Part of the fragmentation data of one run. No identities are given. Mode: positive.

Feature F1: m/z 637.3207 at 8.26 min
s, > 20 % at m/z 337.0321, 393.0959, 525.1934, 581.2567, 582.2603, 637.3209.
m, 5–20 % at m/z 147.1202, 394.0988, 526.1967, 583.2629.
w, ≤ 5 % at m/z 239.0539, 295.1179, 338.0332, 469.1306.

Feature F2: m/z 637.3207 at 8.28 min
s, > 20 % at m/z 337.0319, 393.0967, 525.1932, 581.2571, 582.2607, 637.3210.
m, 5–20 % at m/z 147.1204, 394.0984, 469.1310, 526.1972, 583.2649.
w, ≤ 5 % at m/z 239.0533, 295.1166, 338.0345.

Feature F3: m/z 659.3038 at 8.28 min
s, > 20 % at m/z 659.3029.
m, 5–20 % at m/z 657.4654.
w, ≤ 5 % at m/z 136.0641, 391.1825, 503.3153, 581.2557, 601.3188, 637.3177, 639.3176, 656.4413.

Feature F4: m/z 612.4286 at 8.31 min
s, > 20 % at m/z 612.4305.
m, 5–20 % at m/z 608.8912, 609.3990.
w, ≤ 5 % at m/z 269.1447, 283.2745, 561.2531, 609.9193, 610.4042.

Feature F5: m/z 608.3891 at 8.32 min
s, > 20 % at m/z 608.3842.
m, 5–20 % at m/z 117.0949, 124.9996, 186.1263, 283.2675, 323.0905, 357.2874, 367.1205, 401.2954, 411.3712, 416.2552, 445.3308, 605.4336, 606.4054.

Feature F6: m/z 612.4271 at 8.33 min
s, > 20 % at m/z 612.4277.
w, ≤ 5 % at m/z 209.0621, 269.1366, 283.2652, 417.2504, 506.3455, 543.2432, 561.2540, 608.8879, 609.3897, 609.9215, 610.3065, 610.3536, 610.4344.

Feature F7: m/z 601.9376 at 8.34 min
s, > 20 % at m/z 179.0719, 259.0411, 315.1041, 499.2538, 527.2510, 545.2605.
m, 5–20 % at m/z 117.0939, 316.1074, 443.1927, 471.1873, 500.2605, 501.2702, 528.2571, 546.2689.

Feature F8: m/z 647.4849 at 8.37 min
s, > 20 % at m/z 337.1122, 647.4852.
m, 5–20 % at m/z 338.1143, 644.4124.
w, ≤ 5 % at m/z 125.0013, 337.0460, 645.3688, 645.4368.

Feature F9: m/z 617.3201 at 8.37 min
s, > 20 % at m/z 315.1038, 477.9979, 540.0171, 558.0292, 617.3206.
m, 5–20 % at m/z 259.0410, 269.1422, 389.1777, 393.9772, 455.9984, 476.0074, 613.9318, 614.4445, 615.4565.

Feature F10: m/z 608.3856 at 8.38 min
s, > 20 % at m/z 605.4662, 608.3833.
m, 5–20 % at m/z 125.0022, 283.2715, 323.0896, 367.1220, 401.2958, 411.1451, 445.3269, 455.1734, 489.3531, 605.3419, 606.4125, 606.4669.

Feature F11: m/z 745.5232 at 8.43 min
s, > 20 % at m/z 745.5234.
w, ≤ 5 % at m/z 133.0876, 429.2870, 731.5248, 743.4335, 743.5027, 743.9207.

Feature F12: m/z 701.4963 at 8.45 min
s, > 20 % at m/z 701.4972.
w, ≤ 5 % at m/z 175.1335, 337.1069, 365.1453, 698.4287, 698.5031, 699.4889.

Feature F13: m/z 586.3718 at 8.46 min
s, > 20 % at m/z 586.3698.
m, 5–20 % at m/z 323.0927, 367.1234, 401.2909, 411.1459, 445.3236, 489.3487, 533.3772, 577.4044, 583.4252, 583.9069, 584.4028.
w, ≤ 5 % at m/z 309.2944, 499.2046.

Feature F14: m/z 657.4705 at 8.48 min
s, > 20 % at m/z 657.4684.
w, ≤ 5 % at m/z 643.4734, 653.9018, 654.4203, 655.4142.

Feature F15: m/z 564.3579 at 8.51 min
s, > 20 % at m/z 309.2852, 368.3622, 564.3546.
m, 5–20 % at m/z 207.1451, 310.2914, 367.1173, 401.2975, 411.1482, 445.3247, 489.3543, 561.3897, 561.4325, 561.8926, 562.3840.

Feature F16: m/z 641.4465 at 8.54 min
s, > 20 % at m/z 641.4484.
m, 5–20 % at m/z 325.2061, 337.1102.
w, ≤ 5 % at m/z 117.0931, 133.0929, 177.1012, 297.2888, 326.2117, 338.1158, 389.2594, 447.3076, 638.4387, 639.3961, 639.9108.

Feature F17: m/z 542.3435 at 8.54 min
s, > 20 % at m/z 542.3449.
m, 5–20 % at m/z 89.0608, 323.0955, 367.1175, 401.2910, 411.1454, 419.2337, 445.3263, 455.1703, 489.3530, 499.2007, 533.3774, 539.3911, 540.3732.

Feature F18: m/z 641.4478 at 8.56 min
s, > 20 % at m/z 641.4475.
m, 5–20 % at m/z 325.2064, 337.1118.
w, ≤ 5 % at m/z 117.0930, 175.1341, 326.2137, 338.1161, 389.2644, 505.3448, 638.3492, 638.3818, 638.4118, 639.3857, 639.4559.

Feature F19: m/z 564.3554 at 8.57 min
s, > 20 % at m/z 561.3874, 561.8950, 564.3561.
m, 5–20 % at m/z 124.9992, 309.2892, 323.0959, 367.1183, 368.3608, 411.1498, 445.3307, 499.1932, 515.3644, 533.3724, 562.3957.

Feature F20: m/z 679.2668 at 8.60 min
s, > 20 % at m/z 337.1116, 365.1434, 366.1462.
m, 5–20 % at m/z 338.1145, 677.4580.
w, ≤ 5 % at m/z 367.1544, 676.5034.

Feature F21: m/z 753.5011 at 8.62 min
s, > 20 % at m/z 753.5044.
m, 5–20 % at m/z 323.0943, 367.1227, 401.2936, 445.3239, 751.4639, 751.5355.
w, ≤ 5 % at m/z 199.1371, 337.1127, 383.2896, 446.3269, 489.3448, 507.2724, 750.5687.

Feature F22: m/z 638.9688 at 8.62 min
s, > 20 % at m/z 117.0922, 175.1368, 325.2045, 326.2097, 337.1105, 389.2571, 563.3904, 635.4384, 636.4391, 637.4124.
m, 5–20 % at m/z 157.1082, 186.1231, 495.2749, 505.3377.

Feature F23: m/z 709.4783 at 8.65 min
s, > 20 % at m/z 365.1437, 709.4775.
m, 5–20 % at m/z 323.0927, 366.1490, 401.2955, 445.3209, 707.4243, 707.5012.
w, ≤ 5 % at m/z 337.1092, 367.1215, 402.3001, 446.3256, 706.4174, 706.4938.

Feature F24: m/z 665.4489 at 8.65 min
s, > 20 % at m/z 401.2959, 663.4827, 665.4509.
m, 5–20 % at m/z 323.0911, 325.2052, 365.1412, 445.3201, 663.4009, 663.9034.
w, ≤ 5 % at m/z 357.2640, 367.1234, 402.2906, 463.2539, 661.9005.

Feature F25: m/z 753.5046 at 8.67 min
s, > 20 % at m/z 753.5026.
m, 5–20 % at m/z 367.1194, 401.2912, 445.3213, 751.5353.
w, ≤ 5 % at m/z 133.0872, 323.0928, 383.2836, 419.2254, 427.3088, 446.3229, 489.3530, 750.5747, 751.4606.

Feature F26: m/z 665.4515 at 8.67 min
s, > 20 % at m/z 663.4772, 665.4476.
m, 5–20 % at m/z 323.0941, 325.2108, 357.2684, 365.1401, 401.2939, 663.3981.
w, ≤ 5 % at m/z 279.0681, 337.1141, 402.2979, 445.3274, 662.4970, 663.8979.

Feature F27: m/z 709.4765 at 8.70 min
s, > 20 % at m/z 365.1439, 709.4752.
m, 5–20 % at m/z 323.0948, 357.2648, 366.1444, 401.2944, 445.3199, 707.4200, 707.4975.
w, ≤ 5 % at m/z 108.0862, 337.1116, 367.1263, 402.2996, 706.5077.

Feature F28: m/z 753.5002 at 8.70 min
s, > 20 % at m/z 753.5040.
m, 5–20 % at m/z 323.0934, 401.3005, 445.3225, 751.5336.
w, ≤ 5 % at m/z 279.0676, 337.1133, 357.2650, 367.1244, 383.2899, 446.3276, 463.2584, 507.2918, 749.9630.

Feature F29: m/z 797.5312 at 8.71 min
s, > 20 % at m/z 797.5316.
m, 5–20 % at m/z 401.2956, 445.3231, 795.5552.
w, ≤ 5 % at m/z 184.0784, 323.0921, 367.1177, 383.2872, 411.1471, 489.3503, 507.2800, 551.3167, 794.5231, 795.5001.

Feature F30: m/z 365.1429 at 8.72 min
s, > 20 % at m/z 365.1417.
m, 5–20 % at m/z 95.0871, 109.1031, 119.0874, 131.0895, 133.1034, 145.1039, 149.0244, 159.1212, 243.1033.

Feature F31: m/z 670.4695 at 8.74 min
s, > 20 % at m/z 670.4678.
m, 5–20 % at m/z 667.4581, 667.5242.
w, ≤ 5 % at m/z 99.0830, 117.0949, 233.1808, 365.1494, 366.1380, 389.2626, 448.3114, 668.4214, 668.4813, 668.5316.

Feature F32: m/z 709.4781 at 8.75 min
s, > 20 % at m/z 365.1434, 709.4780.
m, 5–20 % at m/z 323.0944, 357.2709, 366.1447, 401.2986, 707.4328, 707.5047.
w, ≤ 5 % at m/z 279.0698, 367.1161, 419.2277, 445.3242, 463.2513, 706.4838.

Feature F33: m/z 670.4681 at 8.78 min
s, > 20 % at m/z 670.4683.
w, ≤ 5 % at m/z 117.0915, 157.1078, 175.1374, 313.2036, 325.2051, 365.1472, 389.2603, 447.3036, 563.3914, 667.4583, 667.5309, 668.4396, 668.5325.

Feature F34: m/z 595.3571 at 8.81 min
s, > 20 % at m/z 593.3459, 593.3762, 595.3591.
m, 5–20 % at m/z 537.2706, 539.2931, 592.4379, 593.5323.
w, ≤ 5 % at m/z 125.0032, 337.1088.

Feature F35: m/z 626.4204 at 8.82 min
s, > 20 % at m/z 623.0442, 624.0452, 626.4247.
m, 5–20 % at m/z 541.0214, 622.0443, 623.4069.
w, ≤ 5 % at m/z 456.9961, 478.0028, 540.0151, 559.0343, 603.4168, 603.9303, 623.9822, 624.3863.

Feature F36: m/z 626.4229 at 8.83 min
s, > 20 % at m/z 623.0425, 624.0455, 626.4188.
m, 5–20 % at m/z 541.0213, 559.0350, 603.4232, 623.4059.
w, ≤ 5 % at m/z 479.0033, 540.0140, 542.0285, 622.0380, 623.4969, 624.3862, 624.4852.

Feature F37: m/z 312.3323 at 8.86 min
s, > 20 % at m/z 105.0344, 149.0611, 312.3320.
m, 5–20 % at m/z 88.0760, 310.3211.
w, ≤ 5 % at m/z 150.0637.

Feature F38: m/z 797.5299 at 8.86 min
s, > 20 % at m/z 797.5298.
m, 5–20 % at m/z 323.0911, 445.3176, 795.5615.
w, ≤ 5 % at m/z 339.2546, 357.2630, 365.1414, 367.1220, 383.2884, 401.2914, 446.3235, 459.3289, 489.3522, 795.4719.

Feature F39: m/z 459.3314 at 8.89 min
s, > 20 % at m/z 459.3326.
m, 5–20 % at m/z 381.3588, 457.3181, 457.3657.

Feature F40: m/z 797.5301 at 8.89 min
s, > 20 % at m/z 797.5316.
m, 5–20 % at m/z 445.3177, 489.3486, 795.5544.
w, ≤ 5 % at m/z 323.0907, 337.1114, 365.1396, 383.2835, 401.2973, 446.3240, 459.3327, 463.2536, 794.5084, 794.5532.

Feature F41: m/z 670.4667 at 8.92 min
s, > 20 % at m/z 667.4340, 670.4651.
m, 5–20 % at m/z 325.2016, 365.1450, 668.4186, 668.4517.
w, ≤ 5 % at m/z 197.0146, 407.2161, 619.4186, 666.4487, 667.5285, 668.5428, 668.9224.

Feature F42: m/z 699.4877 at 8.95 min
s, > 20 % at m/z 699.4881.
m, 5–20 % at m/z 184.0782.
w, ≤ 5 % at m/z 117.0952, 175.1359, 186.1243, 233.1806, 280.2743, 282.2887, 505.3348, 621.4245, 679.4849, 696.4645, 697.4339, 697.4944.

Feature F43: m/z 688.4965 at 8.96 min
s, > 20 % at m/z 117.0926, 157.1062, 175.1348, 186.1252, 233.1790, 313.2048, 371.2503, 389.2605, 447.2995, 505.3441, 563.3803, 621.4249, 679.4683, 686.4670.

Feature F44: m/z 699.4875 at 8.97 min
s, > 20 % at m/z 699.4871.
w, ≤ 5 % at m/z 99.0793, 117.0921, 175.1338, 184.0758, 233.1747, 280.2663, 389.2583, 447.2972, 505.3463, 563.3928, 679.4719, 696.4587, 697.4866.

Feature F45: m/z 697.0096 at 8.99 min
s, > 20 % at m/z 117.0914, 175.1356, 186.1282, 233.1769, 337.1118, 389.2588, 447.3027, 505.3484, 563.3835, 621.4285, 680.4628, 693.4887, 694.4659, 695.5035.

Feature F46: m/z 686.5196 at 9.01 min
s, > 20 % at m/z 115.0766, 117.0923, 175.1349, 233.1795, 313.2028, 331.2130, 371.2451, 389.2587, 447.3000, 505.3458, 563.3846, 621.4308, 679.4693, 680.4736.

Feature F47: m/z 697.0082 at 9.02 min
s, > 20 % at m/z 115.0761, 117.0918, 157.1022, 175.1358, 389.2635, 447.2969, 505.3404, 563.3826, 621.4260, 679.4676, 693.4661, 694.4802, 695.4545, 695.5079.

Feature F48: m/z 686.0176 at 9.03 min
s, > 20 % at m/z 115.0767, 117.0919, 175.1353, 233.1800, 331.2126, 387.2397, 389.2575, 445.2837, 447.3011, 505.3389, 563.3818, 621.4304, 622.4335, 679.4683.

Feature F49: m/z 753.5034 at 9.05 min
s, > 20 % at m/z 751.3685, 751.8688, 753.4999.
m, 5–20 % at m/z 323.0955, 751.5195.
w, ≤ 5 % at m/z 337.1084, 357.2679, 358.2782, 367.1222, 401.2982, 445.3190, 489.3485.

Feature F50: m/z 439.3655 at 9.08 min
s, > 20 % at m/z 439.3636.
m, 5–20 % at m/z 119.0891, 135.1166, 145.1030, 175.1525, 189.1699, 233.1939, 421.3469.

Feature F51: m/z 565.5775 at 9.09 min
s, > 20 % at m/z 282.2831, 299.3094, 310.3146, 311.3184, 327.3415, 565.5777.
m, 5–20 % at m/z 281.3001, 283.2913, 300.2972, 309.3276, 325.2059, 328.3473, 563.3879.

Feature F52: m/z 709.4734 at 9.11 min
s, > 20 % at m/z 365.1424, 707.3420, 707.8415, 709.4738.
m, 5–20 % at m/z 108.0875, 117.0926, 357.2667, 366.1437, 367.1167, 401.2952, 707.4973.
w, ≤ 5 % at m/z 137.1088, 323.0920, 445.3191.

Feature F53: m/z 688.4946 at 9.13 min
s, > 20 % at m/z 115.0764, 684.9623, 685.3260, 685.4673, 685.8328, 686.3300, 686.8321.
m, 5–20 % at m/z 117.0917, 311.1863, 387.2408, 445.2863, 505.3496, 685.9744, 686.4683.

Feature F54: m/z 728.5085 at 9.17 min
s, > 20 % at m/z 728.5086.
m, 5–20 % at m/z 725.5030, 725.8409, 726.1799.
w, ≤ 5 % at m/z 117.0915, 157.1049, 389.2592, 447.2986, 505.3432, 621.4227, 724.9801, 725.9741, 726.5140, 726.8483.

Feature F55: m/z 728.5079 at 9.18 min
s, > 20 % at m/z 728.5079.
m, 5–20 % at m/z 725.5055, 725.8397.
w, ≤ 5 % at m/z 117.0921, 175.1351, 186.1264, 389.2556, 447.2994, 505.3474, 563.3824, 679.4705, 724.9791, 726.1750, 726.5085.

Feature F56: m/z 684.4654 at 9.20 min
s, > 20 % at m/z 381.3882, 684.4617.
m, 5–20 % at m/z 337.1093, 365.1423, 366.1448, 367.1432, 645.6388, 646.6467, 680.9490, 681.4523.
w, ≤ 5 % at m/z 339.1137, 382.3890, 661.4583, 661.9514.

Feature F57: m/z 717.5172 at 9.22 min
s, > 20 % at m/z 115.0762, 117.0916, 157.1069, 175.1356, 186.1270, 233.1786, 313.2041, 331.2113, 389.2563, 447.2992, 505.3423, 563.3830, 621.4262, 679.4674.

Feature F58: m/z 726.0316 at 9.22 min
s, > 20 % at m/z 337.1068, 447.3045, 505.3415, 723.4019, 723.4903, 724.4810.
m, 5–20 % at m/z 157.1270, 175.1331, 233.1739, 313.2036, 389.2593, 563.3833, 621.4241, 723.6047.

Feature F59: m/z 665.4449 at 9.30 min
s, > 20 % at m/z 663.4766, 665.4453.
m, 5–20 % at m/z 323.0927, 357.2675, 358.2702, 365.1413, 393.2147, 401.2911, 402.2943.
w, ≤ 5 % at m/z 311.3028, 325.2000, 437.2305.

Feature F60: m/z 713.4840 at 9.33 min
s, > 20 % at m/z 713.4859.
m, 5–20 % at m/z 115.0769, 117.0924, 175.1348, 389.2540, 447.3001, 710.4751, 711.4420.
w, ≤ 5 % at m/z 99.0785, 108.0879, 387.2446, 445.2824, 505.3354, 621.4352.

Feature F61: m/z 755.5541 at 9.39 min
s, > 20 % at m/z 117.0919, 157.1058, 175.1357, 389.2586, 447.2961, 505.3435, 563.3842, 621.4241, 753.4994.
m, 5–20 % at m/z 186.1285, 215.1457, 401.2913, 679.4712, 737.5140.

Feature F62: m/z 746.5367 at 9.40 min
s, > 20 % at m/z 115.0762, 117.0924, 157.1068, 175.1350, 233.1784, 331.2142, 389.2555, 447.2979, 505.3434, 563.3828, 621.4279, 622.4325, 679.4684, 737.5111.

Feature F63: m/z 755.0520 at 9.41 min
s, > 20 % at m/z 117.0923, 157.1066, 175.1349, 389.2563, 447.2983, 505.3419, 563.3753, 621.4269, 679.4717, 753.5024.
m, 5–20 % at m/z 186.1296, 273.1950, 387.2454, 737.5096.

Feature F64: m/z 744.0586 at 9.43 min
s, > 20 % at m/z 115.0763, 117.0926, 157.1053, 175.1354, 233.1775, 387.2424, 389.2567, 447.2989, 503.3253, 505.3393, 563.3832, 621.4268, 679.4688, 737.5135.

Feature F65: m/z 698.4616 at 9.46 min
s, > 20 % at m/z 698.4583.
m, 5–20 % at m/z 384.3323, 401.3531, 675.4520, 675.9562.
w, ≤ 5 % at m/z 87.0436, 101.0600, 417.2483, 680.6639, 695.4557, 696.4480.

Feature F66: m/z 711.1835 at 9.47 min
s, > 20 % at m/z 365.1385, 366.1440, 709.4700.
m, 5–20 % at m/z 101.0601, 108.0871, 117.0889, 157.1221, 186.1227, 323.0836, 367.1500, 401.2933, 447.3011, 707.5018, 708.5196.

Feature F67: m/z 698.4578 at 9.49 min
s, > 20 % at m/z 698.4608.
m, 5–20 % at m/z 101.0586, 282.2850, 384.3312, 652.9617, 675.4508, 675.9482.
w, ≤ 5 % at m/z 533.3624.

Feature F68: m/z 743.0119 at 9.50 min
s, > 20 % at m/z 743.0056.
m, 5–20 % at m/z 115.0757, 117.0924, 175.1346, 387.2402, 389.2578, 445.2838, 447.2991, 503.3284, 505.3365, 563.3842, 621.4273, 679.4651, 737.5121.

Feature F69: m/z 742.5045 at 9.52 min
s, > 20 % at m/z 742.5031.
m, 5–20 % at m/z 115.0763, 387.2417.
w, ≤ 5 % at m/z 117.0932, 175.1369, 389.2576, 445.2825, 447.2979, 505.3391, 563.3882, 621.4169, 679.4673, 720.0072, 737.5166.

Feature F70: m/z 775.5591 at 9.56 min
s, > 20 % at m/z 115.0754, 117.0918, 157.1237, 175.1356, 233.1786, 313.2051, 331.2150, 389.2565, 447.2982, 505.3420, 563.3836, 621.4221, 679.4673, 737.5151.

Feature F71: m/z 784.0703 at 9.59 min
s, > 20 % at m/z 115.0759, 117.0903, 157.1237, 175.1358, 186.1278, 331.2143, 389.2552, 447.2959, 448.3030, 505.3399, 563.3798, 621.4290, 679.4791, 737.5116.

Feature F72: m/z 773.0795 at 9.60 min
s, > 20 % at m/z 115.0763, 117.0917, 175.1360, 186.1275, 233.1784, 313.2025, 331.2137, 389.2559, 447.2987, 505.3415, 563.3852, 621.4253, 679.4667, 737.5107.

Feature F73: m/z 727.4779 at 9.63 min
s, > 20 % at m/z 725.5038, 725.8406, 727.4777.
m, 5–20 % at m/z 117.0907, 704.4731.
w, ≤ 5 % at m/z 108.0847, 137.1106, 157.1245, 166.1330, 195.1513, 233.1740, 704.9855, 724.5127, 725.4373.

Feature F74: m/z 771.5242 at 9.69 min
s, > 20 % at m/z 771.5255.
m, 5–20 % at m/z 81.0321, 115.0767, 117.0935, 157.1046, 175.1349, 389.2568, 445.2874, 447.3016, 505.3400, 563.3811, 621.4263, 679.4627, 737.5127.

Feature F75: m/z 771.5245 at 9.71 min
s, > 20 % at m/z 771.5253.
m, 5–20 % at m/z 115.0772, 117.0926, 175.1352, 389.2533, 447.2979, 505.3408, 563.3693, 621.4214.
w, ≤ 5 % at m/z 157.1056, 387.2415, 445.2812, 679.4688, 767.8665.

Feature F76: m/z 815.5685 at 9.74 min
s, > 20 % at m/z 815.5692.
w, ≤ 5 % at m/z 117.0915, 157.1078, 186.1240, 233.1777, 337.1073, 447.2947, 505.3350, 563.3849, 564.3780, 621.4216, 622.4246, 679.4634, 680.4872.

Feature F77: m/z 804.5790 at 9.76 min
s, > 20 % at m/z 115.0756, 117.0917, 157.1060, 175.1349, 186.1278, 233.1776, 389.2546, 447.2986, 505.3381, 563.3817, 621.4245, 679.4675, 737.5093, 795.5556.

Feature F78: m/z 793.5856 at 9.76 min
s, > 20 % at m/z 87.0456, 108.0866, 115.0761, 117.0927, 137.1074, 157.1224, 166.1307, 175.1351, 233.1752.
m, 5–20 % at m/z 99.0813, 204.1564, 309.2312, 367.2733, 425.3122.

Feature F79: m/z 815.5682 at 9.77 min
s, > 20 % at m/z 815.5706.
w, ≤ 5 % at m/z 117.0912, 186.1243, 215.1472, 233.1770, 331.2110, 389.2575, 447.2970, 505.3369, 563.3787, 621.4221, 679.4676, 737.5051, 738.5158.

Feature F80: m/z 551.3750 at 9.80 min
s, > 20 % at m/z 551.3763.
m, 5–20 % at m/z 154.0553, 174.0724, 203.0956, 204.0904, 209.0341, 249.0507, 251.0455, 290.1562, 337.1064.
w, ≤ 5 % at m/z 247.0474, 299.1612, 365.1554.

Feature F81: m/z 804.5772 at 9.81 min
s, > 20 % at m/z 115.0757, 117.0919, 157.1050, 175.1349, 186.1266, 233.1790, 389.2561, 447.2978, 505.3398, 563.3834, 621.4233, 679.4690, 737.5092, 795.5526.

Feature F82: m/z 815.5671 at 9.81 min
s, > 20 % at m/z 815.5692.
w, ≤ 5 % at m/z 157.1178, 186.1259, 313.2025, 331.2121, 337.1064, 389.2527, 447.3004, 505.3453, 563.3856, 621.4188, 679.4632, 737.5102, 795.5543.

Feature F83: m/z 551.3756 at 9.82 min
s, > 20 % at m/z 551.3754.
m, 5–20 % at m/z 155.0820, 174.0750, 203.0930, 249.0686, 251.0622, 296.2617, 481.2384, 494.0071, 549.3643.
w, ≤ 5 % at m/z 154.0604, 175.0725, 365.1421, 423.2019.

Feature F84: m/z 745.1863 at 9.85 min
s, > 20 % at m/z 745.1843.
m, 5–20 % at m/z 117.0927, 467.3142.
w, ≤ 5 % at m/z 337.1137, 409.2636, 447.3000, 496.3300, 737.5049.

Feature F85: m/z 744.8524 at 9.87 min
s, > 20 % at m/z 744.8494.
m, 5–20 % at m/z 409.2644, 438.2999, 505.3455.
w, ≤ 5 % at m/z 87.0426, 233.1799, 554.8784, 563.3887, 664.0569, 679.4617.

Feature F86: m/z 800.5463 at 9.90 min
s, > 20 % at m/z 117.0915, 744.8517, 745.1871, 745.5197, 800.5435.
m, 5–20 % at m/z 157.1259, 175.1350, 186.1265, 389.2572, 447.2988, 505.3428, 563.3857, 621.4243, 746.1898.

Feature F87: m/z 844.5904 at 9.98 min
s, > 20 % at m/z 844.5897.
w, ≤ 5 % at m/z 117.0910, 175.1341, 186.1265, 233.1782, 313.2026, 389.2574, 447.2998, 505.3398, 563.3777, 621.4266, 679.4690, 795.5502, 842.5967.

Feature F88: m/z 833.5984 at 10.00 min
s, > 20 % at m/z 115.0750, 117.0912, 175.1339, 186.1249, 233.1769, 389.2552, 447.2975, 505.3388, 563.3817, 621.4236, 679.4669, 737.5160, 795.5550, 830.0664.

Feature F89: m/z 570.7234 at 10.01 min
s, > 20 % at m/z 570.7224.
w, ≤ 5 % at m/z 155.0800, 174.0721, 175.0728, 203.0925, 209.0347, 232.1178, 249.0636, 251.0630, 261.1361, 337.1071, 365.1482, 389.2495, 505.3470.

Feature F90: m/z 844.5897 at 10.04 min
s, > 20 % at m/z 844.5892.
w, ≤ 5 % at m/z 87.0457, 115.0742, 117.0941, 175.1366, 389.2549, 447.2973, 503.3281, 505.3341, 563.3762, 621.4310, 679.4671, 680.4718, 737.5045.

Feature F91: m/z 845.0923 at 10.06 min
s, > 20 % at m/z 845.0921.
m, 5–20 % at m/z 843.5826.
w, ≤ 5 % at m/z 117.0903, 233.1248, 233.1731, 273.1974, 389.2523, 447.2966, 505.3448, 621.4269, 679.4622, 680.4724, 737.5056, 795.5500.

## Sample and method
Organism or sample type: Homo sapiens
Mass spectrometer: maXis
Preparation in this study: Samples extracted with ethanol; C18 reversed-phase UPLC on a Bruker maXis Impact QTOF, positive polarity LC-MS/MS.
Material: skin swab
Clinical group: healthy late preterm infant
Method: C18 RP-UPLC maXis Impact positive mode
